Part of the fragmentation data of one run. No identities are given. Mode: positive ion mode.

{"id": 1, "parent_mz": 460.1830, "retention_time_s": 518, "mass_to_charge": [137.0618, 333.2065, 337.1147, 338.1208, 338.1401, 355.1127, 355.1253, 378.1553], "I": [2, 2, 100, 13, 3, 2, 5, 3]}

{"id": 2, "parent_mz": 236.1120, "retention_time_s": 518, "mass_to_charge": [81.0709, 111.0200, 113.9408, 119.0560, 206.0960, 206.1103, 207.0993, 208.1109, 221.1190, 222.1265], "I": [5, 9, 5, 9, 7, 10, 5, 25, 100, 5]}

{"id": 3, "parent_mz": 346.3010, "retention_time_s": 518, "mass_to_charge": [81.0626, 106.0909, 142.1187, 217.0460, 298.2988, 298.3146, 299.3113, 305.2195, 328.3015, 328.3168], "I": [10, 14, 10, 14, 15, 100, 17, 10, 25, 10]}

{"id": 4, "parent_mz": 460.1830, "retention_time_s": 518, "mass_to_charge": [137.0601, 337.1152, 338.1126, 338.1292, 343.1371, 355.1272, 424.2952], "I": [3, 100, 7, 5, 3, 3, 3]}

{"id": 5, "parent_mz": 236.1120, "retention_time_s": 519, "mass_to_charge": [91.0551, 97.0703, 154.1220, 190.0820, 193.0962, 206.0977, 217.0193, 220.1119, 221.1178, 222.1274], "I": [11, 8, 10, 8, 14, 7, 6, 10, 100, 9]}

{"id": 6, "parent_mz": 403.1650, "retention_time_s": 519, "mass_to_charge": [229.1128, 251.1679, 327.1947, 327.2066, 329.1589, 343.1183, 362.2428, 363.1561, 363.1693, 363.1935], "I": [12, 20, 41, 30, 15, 12, 12, 28, 100, 20]}

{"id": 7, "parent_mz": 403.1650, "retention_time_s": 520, "mass_to_charge": [275.2905, 283.2084, 297.1697, 302.0354, 321.2341, 327.1972, 327.2153, 327.2293, 363.1705, 386.1389], "I": [15, 14, 8, 6, 6, 15, 7, 7, 100, 7]}

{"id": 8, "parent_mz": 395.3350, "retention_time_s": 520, "mass_to_charge": [164.1509, 180.1759, 197.2024, 198.1812, 198.2056, 227.1416, 311.1969, 377.3535, 378.3498, 378.3687], "I": [4, 10, 100, 5, 8, 3, 2, 87, 20, 6]}

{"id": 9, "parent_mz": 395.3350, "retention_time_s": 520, "mass_to_charge": [124.1119, 143.0987, 169.0488, 180.1746, 197.2028, 198.1846, 357.1373, 377.3526, 377.3780, 378.3567], "I": [3, 4, 3, 5, 97, 3, 6, 100, 3, 13]}

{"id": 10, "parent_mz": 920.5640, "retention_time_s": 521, "mass_to_charge": [87.0513, 133.0924, 175.0953, 177.1098, 189.0963, 269.1505, 895.0236, 903.5436, 904.5262, 920.5635], "I": [8, 4, 5, 5, 6, 12, 4, 48, 16, 100]}

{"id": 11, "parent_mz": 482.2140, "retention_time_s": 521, "mass_to_charge": [152.1099, 187.1102, 209.1271, 283.0959, 318.1611, 337.1754, 401.1159, 402.3877, 442.2441, 442.2851], "I": [56, 72, 70, 44, 47, 55, 100, 47, 61, 70]}

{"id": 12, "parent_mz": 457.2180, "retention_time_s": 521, "mass_to_charge": [217.1520, 217.1619, 245.1564, 255.1396, 273.1507, 277.1815, 305.1764, 306.1779, 439.2447, 457.2211], "I": [13, 15, 32, 16, 69, 86, 100, 16, 13, 27]}

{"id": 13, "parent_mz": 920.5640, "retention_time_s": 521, "mass_to_charge": [89.0567, 132.0402, 133.0831, 177.1129, 221.1381, 816.0344, 903.5309, 903.5562, 904.5388, 920.5588], "I": [7, 3, 4, 3, 7, 4, 13, 3, 8, 100]}

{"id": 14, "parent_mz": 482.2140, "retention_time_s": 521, "mass_to_charge": [89.0670, 105.0666, 133.0883, 138.1358, 210.0960, 441.2841, 446.2579, 447.2161, 462.2941, 482.2166], "I": [41, 41, 42, 64, 42, 65, 45, 45, 44, 100]}

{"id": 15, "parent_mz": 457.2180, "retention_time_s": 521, "mass_to_charge": [245.1542, 265.1732, 273.1418, 273.1550, 277.1881, 287.1625, 299.2174, 305.1754, 306.1884, 333.1704], "I": [90, 18, 23, 26, 20, 13, 15, 100, 21, 17]}

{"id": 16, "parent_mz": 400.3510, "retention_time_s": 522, "mass_to_charge": [69.0703, 132.1089, 144.9940, 150.1173, 210.1422, 292.1982, 343.2306, 356.3559, 360.2550, 384.1798], "I": [23, 100, 23, 89, 18, 23, 30, 65, 30, 29]}

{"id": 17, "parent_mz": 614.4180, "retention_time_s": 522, "mass_to_charge": [115.0734, 117.0990, 134.0961, 200.1218, 233.1757, 236.1382, 313.9305, 337.1002, 413.1599, 579.4424], "I": [79, 45, 54, 100, 60, 42, 94, 51, 46, 56]}

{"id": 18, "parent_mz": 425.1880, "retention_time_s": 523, "mass_to_charge": [138.0707, 210.0903, 237.1181, 239.1214, 276.0786, 309.1366, 343.1317, 343.1492, 344.1379, 384.2006], "I": [19, 100, 19, 19, 15, 15, 100, 43, 32, 17]}

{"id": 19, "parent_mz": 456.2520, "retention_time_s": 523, "mass_to_charge": [227.1450, 245.1453, 273.1483, 277.1826, 277.1943, 305.1791, 325.1634, 333.1839, 375.1717, 456.2559], "I": [23, 24, 52, 34, 33, 100, 22, 23, 27, 39]}

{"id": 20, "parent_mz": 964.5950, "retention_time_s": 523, "mass_to_charge": [89.0642, 139.9219, 175.0957, 269.1571, 481.2990, 505.3193, 868.8500, 910.4327, 947.5669, 964.5911], "I": [9, 6, 7, 8, 6, 7, 7, 6, 6, 100]}

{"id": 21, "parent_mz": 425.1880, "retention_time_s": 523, "mass_to_charge": [123.0401, 138.0701, 161.1357, 206.0640, 210.0853, 211.0853, 212.1474, 248.8407, 343.1335, 384.1563], "I": [18, 23, 22, 24, 100, 23, 20, 17, 37, 18]}

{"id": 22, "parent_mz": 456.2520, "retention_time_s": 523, "mass_to_charge": [135.0827, 245.1495, 273.1469, 277.1823, 284.2067, 305.1687, 305.1815, 306.1710, 333.1411, 347.1949], "I": [40, 53, 100, 75, 22, 48, 91, 24, 29, 43]}

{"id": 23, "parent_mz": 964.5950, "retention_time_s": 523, "mass_to_charge": [133.0941, 309.1971, 684.4328, 755.6013, 827.9775, 895.8340, 947.5203, 947.5632, 948.5438, 964.5840], "I": [13, 10, 7, 7, 22, 8, 7, 17, 12, 100]}

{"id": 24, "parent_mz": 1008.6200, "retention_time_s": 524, "mass_to_charge": [89.0599, 133.0885, 178.1254, 299.1827, 535.3341, 764.2562, 886.8906, 991.5425, 991.5623, 992.5726], "I": [39, 52, 47, 65, 65, 41, 60, 41, 100, 41]}

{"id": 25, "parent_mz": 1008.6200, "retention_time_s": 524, "mass_to_charge": [219.1317, 313.1804, 529.3256, 677.2814, 753.2864, 844.8148, 887.9292, 991.5687, 991.6105, 1008.6091], "I": [7, 11, 9, 7, 16, 6, 8, 9, 7, 100]}

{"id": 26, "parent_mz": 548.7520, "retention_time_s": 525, "mass_to_charge": [257.1392, 286.1593, 337.1701, 368.1315, 447.8120, 461.0838, 514.7950, 519.3027, 519.7880, 526.2587], "I": [32, 33, 42, 33, 40, 36, 31, 30, 53, 100]}

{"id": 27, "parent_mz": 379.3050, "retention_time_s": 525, "mass_to_charge": [152.1415, 180.1390, 203.1565, 210.1316, 279.2405, 279.2521, 320.2650, 338.1769, 339.1787, 339.1917], "I": [21, 100, 14, 12, 22, 11, 10, 12, 11, 20]}

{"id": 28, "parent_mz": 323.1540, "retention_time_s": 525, "mass_to_charge": [99.0871, 109.1008, 111.0533, 119.0884, 121.1008, 123.0400, 157.1051, 234.1008, 242.2505, 242.2661], "I": [12, 8, 8, 7, 11, 13, 8, 19, 100, 19]}

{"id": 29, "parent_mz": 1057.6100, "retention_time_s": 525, "mass_to_charge": [153.8360, 327.2134, 816.1282, 944.5329, 951.3226, 1011.9888, 1013.2019, 1013.6726, 1021.0212, 1057.5962], "I": [1, 1, 1, 3, 1, 1, 1, 1, 1, 100]}

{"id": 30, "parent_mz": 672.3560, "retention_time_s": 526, "mass_to_charge": [353.1204, 353.1373, 359.1584, 359.1713, 461.2045, 461.2242, 474.0006, 539.3005, 559.3024, 631.3291], "I": [19, 63, 100, 35, 14, 14, 17, 13, 19, 19]}

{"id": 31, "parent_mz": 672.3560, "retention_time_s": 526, "mass_to_charge": [326.1604, 353.1275, 353.1430, 359.1629, 546.2635, 582.4125, 617.3146, 631.3450, 632.3425, 672.3641], "I": [2, 2, 4, 12, 1, 2, 1, 2, 2, 100]}

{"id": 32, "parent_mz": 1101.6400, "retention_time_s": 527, "mass_to_charge": [543.3615, 681.3283, 787.2659, 807.7120, 840.4380, 977.4936, 991.4276, 1041.9679, 1061.4902, 1079.2594], "I": [57, 60, 55, 100, 64, 55, 79, 64, 57, 51]}

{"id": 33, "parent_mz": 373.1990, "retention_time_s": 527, "mass_to_charge": [95.0914, 101.0606, 101.0656, 111.0451, 219.0947, 231.0811, 241.0115, 259.1584, 309.2576, 359.2361], "I": [66, 95, 91, 85, 63, 52, 57, 57, 100, 93]}

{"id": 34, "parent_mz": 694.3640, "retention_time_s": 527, "mass_to_charge": [177.1293, 195.0280, 265.1021, 348.2497, 375.1078, 417.2161, 533.1849, 572.8424, 595.2449, 603.3602], "I": [57, 53, 57, 59, 82, 65, 55, 65, 100, 63]}

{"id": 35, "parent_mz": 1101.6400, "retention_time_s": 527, "mass_to_charge": [302.2201, 533.1118, 663.2781, 814.0159, 971.9251, 978.9546, 1002.9460, 1056.7336, 1085.4550, 1094.6039], "I": [69, 59, 69, 95, 72, 59, 59, 100, 59, 100]}

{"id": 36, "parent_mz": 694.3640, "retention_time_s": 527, "mass_to_charge": [171.1073, 353.3815, 413.2269, 429.9868, 470.3727, 482.7331, 577.3430, 611.3563, 663.8616, 677.3679], "I": [55, 44, 79, 41, 100, 41, 48, 61, 75, 68]}

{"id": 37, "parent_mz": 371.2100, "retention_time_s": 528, "mass_to_charge": [81.0751, 100.9528, 123.1199, 199.0906, 223.1309, 283.2036, 312.2051, 329.2205, 354.2987, 354.3151], "I": [64, 100, 42, 41, 42, 36, 63, 49, 82, 48]}

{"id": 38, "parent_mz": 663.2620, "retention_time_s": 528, "mass_to_charge": [229.0485, 343.1225, 343.1343, 359.1198, 425.2781, 500.9883, 522.9053, 564.3089, 564.9116, 603.2339], "I": [54, 100, 93, 84, 36, 40, 71, 37, 41, 36]}

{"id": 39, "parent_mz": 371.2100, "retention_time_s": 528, "mass_to_charge": [95.0786, 131.0666, 176.9935, 191.1043, 237.1480, 248.9320, 284.1507, 288.2046, 302.9876, 354.3198], "I": [54, 60, 51, 52, 45, 46, 100, 68, 46, 74]}

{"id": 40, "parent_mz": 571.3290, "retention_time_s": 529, "mass_to_charge": [195.1102, 236.1988, 241.1291, 323.1220, 331.2285, 347.2201, 451.1898, 531.3633, 537.1864, 562.3252], "I": [89, 49, 100, 40, 53, 60, 67, 46, 44, 49]}

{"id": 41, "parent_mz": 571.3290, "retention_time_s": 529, "mass_to_charge": [101.0640, 162.0933, 201.0736, 317.2165, 325.2286, 357.1726, 364.1989, 447.2361, 451.1802, 533.2749], "I": [98, 46, 100, 88, 55, 46, 49, 46, 67, 54]}

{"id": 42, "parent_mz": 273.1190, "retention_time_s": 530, "mass_to_charge": [128.0640, 133.0656, 165.0703, 165.0782, 169.1028, 180.0919, 185.1277, 185.1379, 195.1171, 213.1333], "I": [11, 20, 19, 11, 27, 12, 11, 10, 100, 10]}

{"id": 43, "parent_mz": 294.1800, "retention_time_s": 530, "mass_to_charge": [95.0864, 105.0344, 107.0877, 121.1063, 211.1098, 237.1585, 262.0793, 276.1700, 277.1014, 278.1070], "I": [15, 17, 18, 16, 14, 13, 14, 22, 100, 37]}

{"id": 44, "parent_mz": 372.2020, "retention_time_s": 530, "mass_to_charge": [197.1315, 208.0450, 297.1634, 313.1741, 331.1817, 331.1927, 354.3138, 354.3264, 355.0641, 355.2299], "I": [100, 64, 64, 64, 72, 76, 90, 90, 82, 75]}

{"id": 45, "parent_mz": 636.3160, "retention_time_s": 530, "mass_to_charge": [226.0963, 355.2412, 425.1541, 523.7436, 579.4641, 587.8142, 588.6036, 589.0306, 614.3087, 614.3408], "I": [76, 40, 39, 34, 40, 51, 38, 100, 66, 89]}

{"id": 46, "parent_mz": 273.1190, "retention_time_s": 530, "mass_to_charge": [133.0650, 143.0843, 155.0869, 165.0676, 169.1013, 175.1137, 185.1328, 195.1144, 195.1259, 213.1248], "I": [69, 38, 28, 44, 43, 22, 31, 100, 56, 27]}

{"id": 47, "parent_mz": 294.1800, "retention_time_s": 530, "mass_to_charge": [91.0511, 135.1139, 208.1171, 235.1612, 262.0746, 276.1194, 277.0965, 277.1092, 278.0877, 278.1057], "I": [18, 22, 23, 25, 19, 18, 84, 100, 19, 44]}

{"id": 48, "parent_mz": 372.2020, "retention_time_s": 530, "mass_to_charge": [68.0591, 205.0997, 226.2211, 244.1424, 263.1313, 332.8614, 345.1635, 354.2448, 354.3105, 356.2152], "I": [31, 42, 37, 34, 40, 48, 38, 34, 100, 33]}

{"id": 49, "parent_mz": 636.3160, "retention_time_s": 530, "mass_to_charge": [89.0639, 121.0661, 147.1116, 302.1031, 365.0786, 411.0667, 550.1303, 569.2865, 598.3289, 614.3290], "I": [100, 60, 50, 58, 55, 53, 45, 68, 60, 73]}

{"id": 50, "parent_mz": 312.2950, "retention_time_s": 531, "mass_to_charge": [57.0771, 69.0717, 83.0888, 95.0886, 214.1318, 239.0971, 271.1649, 272.2014, 294.3116, 295.3297], "I": [39, 46, 97, 28, 49, 34, 25, 46, 100, 30]}

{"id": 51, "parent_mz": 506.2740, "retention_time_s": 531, "mass_to_charge": [291.1608, 291.1862, 292.1718, 319.1532, 323.1818, 333.1715, 351.1827, 351.1975, 365.1938, 383.2177], "I": [100, 18, 19, 72, 28, 22, 84, 22, 30, 15]}

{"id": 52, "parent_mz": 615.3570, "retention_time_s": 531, "mass_to_charge": [133.1036, 166.0926, 183.0842, 362.2346, 362.2687, 385.7253, 448.0787, 517.0264, 558.7489, 572.3381], "I": [70, 58, 68, 62, 60, 90, 64, 64, 68, 100]}

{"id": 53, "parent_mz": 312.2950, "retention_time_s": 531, "mass_to_charge": [55.0556, 62.0585, 69.0671, 83.0874, 97.1028, 203.0936, 272.1670, 294.3132, 294.3302, 297.0884], "I": [16, 16, 22, 25, 23, 15, 16, 100, 14, 16]}

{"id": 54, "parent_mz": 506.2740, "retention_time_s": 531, "mass_to_charge": [259.1314, 291.1605, 319.1563, 320.1560, 323.1737, 323.1913, 323.2072, 333.1745, 351.1804, 365.2003], "I": [20, 100, 47, 14, 14, 46, 16, 18, 69, 20]}

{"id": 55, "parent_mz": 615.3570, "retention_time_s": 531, "mass_to_charge": [111.8485, 235.1730, 333.1512, 337.1154, 370.1790, 421.0366, 460.2630, 467.1351, 534.1148, 552.2269], "I": [54, 82, 53, 53, 100, 70, 93, 75, 61, 63]}

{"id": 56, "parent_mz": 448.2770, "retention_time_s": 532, "mass_to_charge": [191.1159, 213.0872, 293.1487, 311.2021, 336.1422, 347.2261, 372.2129, 408.1373, 408.2368, 413.2476], "I": [88, 100, 53, 47, 53, 78, 70, 85, 82, 50]}

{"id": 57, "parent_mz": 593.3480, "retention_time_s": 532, "mass_to_charge": [218.8764, 273.0951, 273.1159, 347.0210, 447.1876, 506.2379, 536.2799, 536.7996, 548.3304, 566.3760], "I": [73, 53, 67, 92, 67, 55, 82, 59, 57, 100]}

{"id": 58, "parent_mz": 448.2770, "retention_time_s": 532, "mass_to_charge": [147.1227, 148.1242, 196.8677, 274.1168, 276.1429, 280.0681, 310.2040, 407.1808, 407.2820, 431.2819], "I": [100, 40, 39, 42, 66, 37, 73, 64, 45, 50]}

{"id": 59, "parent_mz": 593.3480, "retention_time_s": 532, "mass_to_charge": [177.1175, 281.9018, 355.0802, 389.0301, 399.2425, 452.2175, 453.2509, 456.7359, 558.2935, 593.3418], "I": [66, 32, 23, 22, 25, 28, 29, 24, 37, 100]}

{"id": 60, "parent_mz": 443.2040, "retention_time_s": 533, "mass_to_charge": [133.0961, 152.1177, 243.1414, 291.1617, 300.8345, 323.0031, 325.1509, 362.1488, 362.1824, 443.2066], "I": [13, 10, 10, 12, 9, 8, 10, 10, 11, 100]}

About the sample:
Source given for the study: cover crops
Preparation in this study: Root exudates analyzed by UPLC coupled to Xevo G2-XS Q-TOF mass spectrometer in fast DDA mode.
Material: root exudate
Data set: CoverCrop RootExudates LCMS/MS DDA
